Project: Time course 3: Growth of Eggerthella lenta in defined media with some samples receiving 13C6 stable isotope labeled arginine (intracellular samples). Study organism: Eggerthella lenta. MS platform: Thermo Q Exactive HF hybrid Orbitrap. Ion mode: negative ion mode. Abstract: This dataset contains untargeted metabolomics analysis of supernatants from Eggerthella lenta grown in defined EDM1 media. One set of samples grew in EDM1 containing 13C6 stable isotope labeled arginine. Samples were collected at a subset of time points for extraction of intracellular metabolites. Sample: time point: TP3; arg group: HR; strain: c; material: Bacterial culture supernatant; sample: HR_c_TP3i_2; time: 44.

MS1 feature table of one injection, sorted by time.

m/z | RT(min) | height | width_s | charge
288.966 | 3.78 | 2.6e4 | 7 | -
284.932 | 3.78 | 2.4e4 | 9 | -
269.911 | 3.78 | 2.3e4 | 7 | -
172.954 | 3.78 | 2.1e4 | 10 | -
218.945 | 3.78 | 1.9e4 | 8 | -
379.865 | 3.78 | 1.9e4 | 6 | -
122.976 | 3.78 | 1.7e4 | 45 | -
89.040 | 3.78 | 1.6e4 | 8 | -
261.942 | 3.78 | 1.5e4 | 11 | -
260.971 | 3.78 | 1.5e4 | 9 | -
310.948 | 3.79 | 1.5e4 | 5 | -
235.934 | 3.79 | 1.5e4 | 7 | -
298.930 | 3.81 | 2.2e4 | 8 | -
143.035 | 3.82 | 1.1e5 | 13 | 1
195.811 | 3.82 | 5.7e4 | 58 | -
140.986 | 3.82 | 5.2e4 | 4 | -
284.838 | 3.82 | 3.3e4 | 25 | -
89.009 | 3.82 | 2.7e4 | 9 | -
231.012 | 3.82 | 1.5e4 | 7 | -
259.816 | 3.83 | 9.0e4 | 51 | -
261.893 | 3.83 | 3.5e4 | 51 | -
222.830 | 3.83 | 2.6e4 | 44 | -
99.045 | 3.83 | 2.5e4 | 12 | -
187.909 | 3.84 | 1.4e4 | 32 | -
197.808 | 3.87 | 6.8e4 | 52 | -
99.926 | 3.88 | 7.0e4 | 33 | -
135.011 | 3.88 | 5.9e4 | 5 | -
122.025 | 3.88 | 3.9e4 | 10 | -
125.873 | 3.88 | 2.1e4 | 29 | -
268.935 | 3.88 | 1.9e4 | 18 | -
354.032 | 3.88 | 1.4e4 | 16 | -
273.901 | 3.89 | 1.4e4 | 18 | -
186.864 | 3.89 | 1.3e4 | 59 | -
231.865 | 3.91 | 1.5e4 | 8 | -
180.918 | 3.92 | 1.4e4 | 5 | -
91.008 | 3.94 | 1.6e4 | 7 | -
185.013 | 3.96 | 1.0e5 | 12 | -
89.009 | 3.96 | 3.6e4 | 17 | -
89.027 | 3.96 | 2.8e4 | 7 | -
233.947 | 3.96 | 1.5e4 | 19 | -
190.882 | 3.96 | 1.4e4 | 6 | -
90.028 | 3.97 | 6.3e4 | 32 | -
91.000 | 3.97 | 2.0e4 | 3 | -
127.870 | 3.97 | 1.5e4 | 26 | -
91.020 | 3.99 | 5.1e4 | 8 | -
315.834 | 4.01 | 5.6e4 | 60 | -
229.953 | 4.01 | 3.3e4 | 20 | -
325.185 | 4.01 | 3.2e4 | 16 | -
205.939 | 4.01 | 2.6e4 | 19 | -
114.024 | 4.01 | 2.2e4 | 23 | -
241.916 | 4.01 | 2.1e4 | 19 | -
447.135 | 4.01 | 2.0e4 | 10 | -
356.172 | 4.01 | 1.4e4 | 20 | -
160.842 | 4.02 | 1.9e5 | 114 | -
188.949 | 4.02 | 1.3e5 | 19 | -
299.919 | 4.02 | 1.1e5 | 23 | -
115.021 | 4.02 | 9.3e4 | 21 | -
233.930 | 4.02 | 6.8e4 | 68 | -
116.921 | 4.02 | 6.1e4 | 17 | -
135.011 | 4.02 | 5.3e4 | 8 | -
197.963 | 4.02 | 4.7e4 | 9 | -
157.012 | 4.02 | 4.7e4 | 19 | -
178.920 | 4.02 | 4.6e4 | 17 | -
199.805 | 4.02 | 3.8e4 | 49 | -
213.889 | 4.02 | 3.7e4 | 19 | -
174.002 | 4.02 | 3.7e4 | 19 | -
113.926 | 4.02 | 3.5e4 | 60 | -
243.968 | 4.02 | 3.4e4 | 14 | -
144.959 | 4.02 | 3.4e4 | 17 | -
326.037 | 4.02 | 2.9e4 | 26 | -
119.947 | 4.02 | 2.8e4 | 70 | -
172.947 | 4.02 | 2.8e4 | 16 | -
215.886 | 4.02 | 2.6e4 | 20 | -
201.958 | 4.02 | 2.5e4 | 14 | -
297.869 | 4.02 | 2.4e4 | 36 | -
275.880 | 4.02 | 2.3e4 | 18 | -
263.890 | 4.02 | 2.3e4 | 58 | -
160.044 | 4.02 | 2.1e4 | 8 | -
66.010 | 4.02 | 2.1e4 | 126 | -
256.937 | 4.02 | 2.0e4 | 20 | -
190.950 | 4.02 | 1.9e4 | 16 | -
117.919 | 4.02 | 1.8e4 | 71 | -
187.042 | 4.02 | 1.7e4 | 17 | -
231.996 | 4.02 | 1.7e4 | 52 | -
124.984 | 4.02 | 1.6e4 | 28 | -
126.031 | 4.02 | 1.5e4 | 64 | -
339.200 | 4.02 | 1.4e4 | 13 | -
248.887 | 4.02 | 1.3e4 | 6 | -
86.000 | 4.03 | 8.5e4 | 202 | -
140.035 | 4.03 | 1.9e4 | 11 | -
311.169 | 4.04 | 2.5e4 | 17 | -
256.822 | 4.04 | 2.0e4 | 39 | -
218.013 | 4.04 | 1.4e4 | 10 | -
169.953 | 4.04 | 1.3e4 | 17 | -
112.963 | 4.06 | 4.9e4 | 13 | -
112.988 | 4.06 | 4.5e4 | 3 | -
175.981 | 4.06 | 2.4e4 | 9 | -
333.839 | 4.06 | 1.7e4 | 16 | -
300.920 | 4.06 | 1.6e4 | 10 | -
226.997 | 4.06 | 1.5e4 | 14 | -
238.859 | 4.06 | 1.3e4 | 16 | -
187.813 | 4.06 | 1.3e4 | 30 | -
80.917 | 4.08 | 1.0e5 | 3 | -
178.815 | 4.09 | 1.4e5 | 5 | -
176.817 | 4.09 | 8.6e4 | 5 | -
180.813 | 4.09 | 6.8e4 | 5 | -
291.200 | 4.09 | 1.7e4 | 26 | -
135.011 | 4.11 | 6.0e4 | 16 | -
299.772 | 4.12 | 1.6e5 | 13 | 1
241.758 | 4.12 | 1.1e5 | 7 | -
243.755 | 4.12 | 5.6e4 | 6 | -
239.761 | 4.12 | 4.9e4 | 8 | -
89.010 | 4.12 | 2.8e4 | 8 | -
145.051 | 4.12 | 2.8e4 | 65 | -
185.818 | 4.12 | 2.7e4 | 17 | -
61.980 | 4.12 | 2.7e4 | 5 | -
311.825 | 4.12 | 2.2e4 | 4 | -
257.734 | 4.12 | 2.2e4 | 6 | -
234.809 | 4.12 | 1.9e4 | 5 | -
268.777 | 4.12 | 1.9e4 | 16 | -
259.732 | 4.12 | 1.8e4 | 6 | -
284.806 | 4.12 | 1.6e4 | 16 | -
403.830 | 4.12 | 1.4e4 | 6 | -
326.791 | 4.12 | 1.3e4 | 5 | -
163.897 | 4.13 | 6.7e4 | 14 | -
100.961 | 4.13 | 2.3e4 | 31 | -
343.817 | 4.13 | 1.9e4 | 15 | -
182.989 | 4.13 | 1.4e4 | 59 | -
282.808 | 4.13 | 1.3e4 | 7 | -
113.007 | 4.14 | 4.3e4 | 25 | -
305.679 | 4.14 | 3.6e4 | 10 | -
165.001 | 4.14 | 1.3e4 | 125 | -
314.725 | 4.16 | 2.4e4 | 11 | -
165.019 | 4.16 | 1.9e4 | 25 | -
412.118 | 4.16 | 1.5e4 | 7 | -
254.734 | 4.17 | 1.1e5 | 11 | -
309.801 | 4.17 | 5.3e4 | 13 | -
319.829 | 4.17 | 2.3e4 | 14 | -
245.764 | 4.17 | 1.7e4 | 6 | -
259.829 | 4.17 | 1.6e4 | 10 | -
341.761 | 4.17 | 1.4e4 | 7 | -
221.863 | 4.17 | 1.4e4 | 9 | -
349.714 | 4.18 | 9.2e4 | 10 | -
303.681 | 4.18 | 7.4e4 | 11 | -
259.837 | 4.18 | 5.3e4 | 10 | -
78.906 | 4.18 | 4.9e4 | 7 | -
301.788 | 4.18 | 4.6e4 | 8 | -
257.839 | 4.18 | 4.0e4 | 10 | -
387.766 | 4.18 | 3.9e4 | 10 | -
271.845 | 4.18 | 3.4e4 | 9 | -
180.842 | 4.18 | 3.2e4 | 10 | -
299.685 | 4.18 | 3.1e4 | 10 | -
385.711 | 4.18 | 2.6e4 | 7 | -
383.788 | 4.18 | 2.1e4 | 14 | -
313.687 | 4.18 | 2.1e4 | 7 | -
435.712 | 4.18 | 2.0e4 | 7 | -
168.931 | 4.18 | 1.9e4 | 8 | -
321.827 | 4.18 | 1.8e4 | 10 | -
326.758 | 4.18 | 1.7e4 | 10 | -
249.742 | 4.18 | 1.7e4 | 11 | -
310.751 | 4.18 | 1.6e4 | 7 | -
303.767 | 4.20 | 1.4e5 | 13 | -
283.710 | 4.20 | 1.2e5 | 11 | -
226.847 | 4.20 | 1.1e5 | 10 | -
289.703 | 4.20 | 1.0e5 | 11 | -
409.117 | 4.20 | 6.8e4 | 10 | -
353.750 | 4.20 | 6.5e4 | 8 | -
258.770 | 4.20 | 6.4e4 | 9 | -
180.827 | 4.20 | 6.0e4 | 8 | -
262.766 | 4.20 | 5.9e4 | 9 | -
309.743 | 4.20 | 4.1e4 | 9 | -
407.729 | 4.20 | 4.0e4 | 10 | -
182.857 | 4.20 | 3.9e4 | 10 | -
218.896 | 4.20 | 3.5e4 | 9 | -
419.707 | 4.20 | 3.3e4 | 7 | -
180.859 | 4.20 | 3.0e4 | 12 | -
178.844 | 4.20 | 2.9e4 | 10 | -
383.713 | 4.20 | 2.7e4 | 6 | -
299.732 | 4.20 | 2.5e4 | 7 | -
222.870 | 4.20 | 2.4e4 | 7 | -
349.792 | 4.20 | 2.2e4 | 7 | -
311.741 | 4.20 | 2.1e4 | 5 | -
194.082 | 4.20 | 2.1e4 | 24 | -
325.664 | 4.20 | 2.0e4 | 7 | -
277.185 | 4.20 | 2.0e4 | 18 | -
229.767 | 4.20 | 1.9e4 | 9 | -
224.868 | 4.20 | 1.8e4 | 11 | -
271.735 | 4.20 | 1.8e4 | 4 | -
245.752 | 4.20 | 1.8e4 | 13 | -
385.676 | 4.20 | 1.8e4 | 7 | -
330.754 | 4.20 | 1.7e4 | 8 | -
296.591 | 4.20 | 1.7e4 | 4 | -
186.114 | 4.20 | 1.6e4 | 30 | -
93.903 | 4.20 | 1.3e4 | 3 | -
360.672 | 4.20 | 1.3e4 | 7 | -
341.684 | 4.21 | 1.5e5 | 7 | -
339.686 | 4.21 | 1.4e5 | 7 | -
355.748 | 4.21 | 1.2e5 | 7 | -
182.825 | 4.21 | 1.1e5 | 8 | -
265.852 | 4.21 | 1.1e5 | 13 | 1
224.849 | 4.21 | 1.0e5 | 11 | -
330.194 | 4.21 | 1.0e5 | 26 | -
260.768 | 4.21 | 9.9e4 | 9 | -
303.786 | 4.21 | 9.1e4 | 8 | -
297.734 | 4.21 | 8.6e4 | 8 | -
411.115 | 4.21 | 6.9e4 | 9 | -
335.651 | 4.21 | 6.6e4 | 8 | -
293.739 | 4.21 | 6.3e4 | 7 | -
184.823 | 4.21 | 5.7e4 | 8 | -
205.901 | 4.21 | 5.6e4 | 8 | -
301.683 | 4.21 | 5.5e4 | 10 | -
337.689 | 4.21 | 5.1e4 | 7 | -
209.845 | 4.21 | 4.9e4 | 10 | -
343.682 | 4.21 | 4.9e4 | 7 | -
305.784 | 4.21 | 4.4e4 | 7 | -
403.733 | 4.21 | 4.1e4 | 8 | -
351.790 | 4.21 | 3.7e4 | 8 | -
177.870 | 4.21 | 3.6e4 | 6 | -
146.906 | 4.21 | 3.6e4 | 8 | -
358.675 | 4.21 | 3.2e4 | 8 | -
207.899 | 4.21 | 3.1e4 | 8 | -
231.765 | 4.21 | 3.0e4 | 10 | -
356.677 | 4.21 | 2.9e4 | 8 | -
148.904 | 4.21 | 2.8e4 | 12 | -
385.786 | 4.21 | 2.6e4 | 12 | -
281.755 | 4.21 | 2.6e4 | 10 | -
369.614 | 4.21 | 2.5e4 | 4 | -
175.872 | 4.21 | 2.3e4 | 4 | -
300.683 | 4.21 | 2.2e4 | 5 | -
216.898 | 4.21 | 2.1e4 | 8 | -
168.842 | 4.21 | 2.0e4 | 11 | -
372.738 | 4.21 | 2.0e4 | 10 | -
304.794 | 4.21 | 2.0e4 | 10 | -
263.813 | 4.21 | 2.0e4 | 8 | -
353.787 | 4.21 | 1.9e4 | 9 | -
269.738 | 4.21 | 1.9e4 | 7 | -
339.763 | 4.21 | 1.9e4 | 9 | -
241.768 | 4.21 | 1.8e4 | 5 | -
102.934 | 4.21 | 1.7e4 | 15 | -
73.673 | 4.21 | 1.6e4 | 7 | -
222.771 | 4.21 | 1.5e4 | 7 | -
198.799 | 4.21 | 1.5e4 | 6 | -
93.902 | 4.21 | 1.4e4 | 5 | -
381.715 | 4.21 | 1.3e4 | 3 | -
295.737 | 4.22 | 1.6e5 | 8 | -
305.765 | 4.22 | 1.5e5 | 7 | -
124.924 | 4.22 | 1.0e5 | 10 | -
307.764 | 4.22 | 7.5e4 | 5 | -
405.731 | 4.22 | 6.6e4 | 10 | -
357.746 | 4.22 | 6.4e4 | 8 | -
158.845 | 4.22 | 6.2e4 | 7 | -
207.847 | 4.22 | 6.0e4 | 9 | -
433.714 | 4.22 | 4.7e4 | 8 | -
269.847 | 4.22 | 4.0e4 | 10 | -
112.988 | 4.22 | 3.8e4 | 6 | -
243.766 | 4.22 | 3.6e4 | 8 | -
328.756 | 4.22 | 3.5e4 | 10 | -
215.770 | 4.22 | 2.4e4 | 4 | -
203.903 | 4.22 | 2.3e4 | 7 | -
166.844 | 4.22 | 2.2e4 | 11 | -
307.745 | 4.22 | 2.1e4 | 8 | -
233.763 | 4.22 | 1.7e4 | 9 | -
315.685 | 4.22 | 1.7e4 | 6 | -
421.706 | 4.22 | 1.4e4 | 7 | -
74.173 | 4.22 | 1.4e4 | 3 | -
423.735 | 4.22 | 1.3e4 | 5 | -
126.922 | 4.23 | 1.2e5 | 8 | -
170.929 | 4.23 | 1.9e4 | 7 | -
179.867 | 4.23 | 1.8e4 | 4 | -
354.679 | 4.23 | 1.6e4 | 5 | -
261.816 | 4.24 | 7.8e4 | 10 | -
431.716 | 4.24 | 5.0e4 | 7 | -
290.695 | 4.24 | 4.0e4 | 7 | -
385.769 | 4.24 | 2.7e4 | 10 | -
253.784 | 4.24 | 2.2e4 | 13 | -
74.172 | 4.24 | 1.7e4 | 7 | -
429.718 | 4.24 | 1.6e4 | 8 | -
187.098 | 4.24 | 1.6e4 | 34 | -
270.946 | 4.25 | 1.2e5 | 10 | -
272.944 | 4.25 | 1.2e5 | 8 | -
165.894 | 4.25 | 7.0e4 | 14 | -
273.765 | 4.25 | 5.6e4 | 10 | -
251.787 | 4.25 | 5.0e4 | 12 | -
389.764 | 4.25 | 3.2e4 | 11 | -
249.789 | 4.25 | 3.2e4 | 13 | -
312.727 | 4.25 | 2.8e4 | 11 | -
263.795 | 4.25 | 2.8e4 | 13 | -
305.842 | 4.25 | 2.2e4 | 14 | -
313.795 | 4.25 | 2.0e4 | 10 | -
203.937 | 4.25 | 1.9e4 | 4 | -
302.769 | 4.25 | 1.8e4 | 3 | -
173.009 | 4.25 | 1.7e4 | 10 | -
69.440 | 4.25 | 1.5e4 | 10 | -
126.031 | 4.25 | 1.5e4 | 26 | -
220.767 | 4.27 | 2.0e5 | 14 | -
311.798 | 4.27 | 5.9e4 | 13 | -
91.020 | 4.27 | 5.4e4 | 7 | -
361.781 | 4.27 | 4.6e4 | 14 | -
262.827 | 4.27 | 3.5e4 | 14 | -
359.783 | 4.27 | 3.4e4 | 14 | -
307.840 | 4.27 | 2.8e4 | 13 | -
265.793 | 4.27 | 2.8e4 | 13 | -
143.912 | 4.27 | 2.6e4 | 14 | -
246.746 | 4.27 | 2.2e4 | 11 | -
141.914 | 4.27 | 2.0e4 | 15 | -
218.815 | 4.27 | 1.6e4 | 11 | -
69.441 | 4.27 | 1.3e4 | 9 | -
204.792 | 4.28 | 1.8e5 | 8 | -
208.787 | 4.28 | 1.3e5 | 8 | -
226.761 | 4.28 | 8.1e4 | 14 | -
243.837 | 4.28 | 6.5e4 | 13 | -
241.839 | 4.28 | 6.3e4 | 14 | -
229.815 | 4.28 | 4.9e4 | 8 | -
216.818 | 4.28 | 4.5e4 | 14 | -
256.834 | 4.28 | 4.1e4 | 6 | -
187.816 | 4.28 | 3.8e4 | 5 | -
305.013 | 4.28 | 3.4e4 | 12 | -
212.837 | 4.28 | 2.9e4 | 5 | -
331.187 | 4.28 | 2.9e4 | 19 | -
214.835 | 4.28 | 2.6e4 | 7 | -
309.827 | 4.28 | 2.4e4 | 13 | -
226.997 | 4.28 | 2.2e4 | 11 | -
210.784 | 4.28 | 1.8e4 | 8 | -
264.823 | 4.28 | 1.7e4 | 16 | -
363.778 | 4.28 | 1.4e4 | 11 | -
326.791 | 4.28 | 1.4e4 | 5 | -
254.016 | 4.29 | 7.7e4 | 13 | -
214.821 | 4.29 | 4.1e4 | 19 | -
257.832 | 4.29 | 2.2e4 | 8 | -
144.854 | 4.29 | 1.3e4 | 10 | -
187.889 | 4.32 | 1.6e4 | 45 | -
498.784 | 4.33 | 1.4e4 | 16 | -
475.121 | 4.34 | 1.9e4 | 4 | -
397.178 | 4.34 | 1.3e4 | 13 | -
257.819 | 4.36 | 9.2e4 | 24 | -
195.811 | 4.36 | 2.4e4 | 25 | -
249.922 | 4.36 | 1.7e4 | 19 | -
199.805 | 4.36 | 1.4e4 | 19 | -
135.011 | 4.37 | 6.0e4 | 4 | -
447.135 | 4.37 | 4.1e4 | 6 | 1
112.981 | 4.37 | 1.7e4 | 12 | -
89.009 | 4.37 | 1.6e4 | 14 | -
100.946 | 4.37 | 1.5e4 | 70 | -
122.976 | 4.37 | 1.5e4 | 22 | -
176.817 | 4.38 | 1.6e5 | 11 | -
180.813 | 4.38 | 1.2e5 | 12 | -
392.187 | 4.38 | 3.7e4 | 13 | 1
197.808 | 4.38 | 3.0e4 | 22 | -
221.903 | 4.38 | 1.8e4 | 21 | -
214.937 | 4.38 | 1.8e4 | 6 | -
205.840 | 4.38 | 1.7e4 | 59 | -
161.914 | 4.38 | 1.4e4 | 43 | -
251.059 | 4.38 | 1.4e4 | 44 | -
255.822 | 4.39 | 9.2e4 | 23 | -
140.986 | 4.39 | 4.8e4 | 4 | -
366.858 | 4.39 | 3.6e4 | 37 | -
148.939 | 4.39 | 2.4e4 | 54 | -
351.869 | 4.39 | 1.3e4 | 31 | -
132.868 | 4.40 | 1.9e5 | 5 | -
221.843 | 4.40 | 2.3e4 | 24 | -
267.875 | 4.40 | 2.1e4 | 49 | -
354.032 | 4.40 | 1.7e4 | 48 | -
89.926 | 4.40 | 1.6e4 | 57 | -
174.002 | 4.40 | 1.5e4 | 21 | -
360.882 | 4.40 | 1.3e4 | 13 | -
182.811 | 4.42 | 2.4e4 | 12 | -
212.018 | 4.42 | 2.3e4 | 23 | -
282.841 | 4.43 | 1.7e4 | 29 | -
138.020 | 4.43 | 1.3e4 | 79 | -
146.969 | 4.44 | 2.1e4 | 12 | -
202.929 | 4.44 | 2.1e4 | 55 | -
178.920 | 4.44 | 1.8e4 | 25 | -
202.998 | 4.44 | 1.3e4 | 24 | -
146.941 | 4.45 | 2.0e4 | 13 | -
316.909 | 4.45 | 1.5e4 | 27 | -
90.988 | 4.47 | 5.3e4 | 8 | -
102.020 | 4.48 | 1.0e5 | 73 | -
103.920 | 4.48 | 3.4e4 | 16 | -
294.897 | 4.48 | 1.7e4 | 31 | -
163.914 | 4.48 | 1.6e4 | 54 | -
91.000 | 4.49 | 2.0e4 | 13 | -
91.020 | 4.50 | 4.6e4 | 5 | -
184.890 | 4.50 | 1.6e4 | 36 | -
187.910 | 4.50 | 1.6e4 | 8 | -
134.047 | 4.52 | 7.1e4 | 10 | -
140.986 | 4.52 | 5.2e4 | 9 | -
349.867 | 4.52 | 4.9e4 | 76 | -
113.008 | 4.52 | 2.9e4 | 3 | -
244.897 | 4.52 | 2.2e4 | 32 | -
212.134 | 4.52 | 2.0e4 | 10 | -
348.859 | 4.52 | 1.9e4 | 24 | -
268.935 | 4.52 | 1.8e4 | 13 | -
311.169 | 4.52 | 1.4e4 | 33 | -
195.906 | 4.53 | 1.1e5 | 46 | -
292.896 | 4.53 | 6.4e4 | 37 | -
90.987 | 4.53 | 5.0e4 | 9 | -
247.892 | 4.53 | 3.3e4 | 39 | -
190.978 | 4.53 | 2.9e4 | 6 | -
213.917 | 4.53 | 2.3e4 | 28 | -
263.890 | 4.53 | 1.7e4 | 27 | -
